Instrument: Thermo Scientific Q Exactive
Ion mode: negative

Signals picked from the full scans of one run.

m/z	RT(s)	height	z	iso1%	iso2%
141.235	948	4.7e4	-	-	-
140.997	948	2.4e5	-	-	-
117.928	948	2.3e5	1	6	-
85.999	948	2.1e5	-	-	-
270.942	948	1.8e5	-	-	-
99.926	948	1.6e5	-	-	-
114.934	948	1.1e5	-	-	-
159.939	948	9.3e4	-	-	-
195.905	948	6.2e4	-	-	-
140.992	949	1.2e5	-	-	-
140.798	949	4.8e4	-	-	-
130.060	950	5.4e4	-	-	-
134.973	950	4.5e4	-	-	-
458.909	951	4.2e4	-	-	-
115.040	951	2.9e5	-	-	-
141.036	951	1.3e5	-	-	-
352.006	951	4.9e4	-	-	-
125.900	952	2.8e5	-	-	-
100.985	952	1.3e5	-	-	-
162.960	952	1.1e5	-	-	-
76.970	952	9.8e4	-	-	-
392.938	954	5.4e4	-	-	-
141.029	954	1.7e5	-	-	-
130.060	954	5.0e4	-	-	-
125.899	957	2.1e5	-	-	-
188.905	957	7.4e4	-	-	-
188.939	957	6.6e4	-	-	-
144.975	957	9.0e4	-	-	-
310.935	958	9.8e4	-	-	-
222.914	958	6.2e4	-	-	-
98.975	958	5.7e4	-	-	-
101.981	959	1.6e5	-	-	-
186.103	959	8.5e4	-	-	-
130.060	959	4.7e4	-	-	-
141.965	960	6.2e4	-	-	-
400.867	960	4.5e4	-	-	-
127.897	961	9.9e4	-	-	-
376.906	962	6.0e4	-	-	-
155.065	965	4.7e4	-	-	-
147.022	965	5.6e4	-	-	-
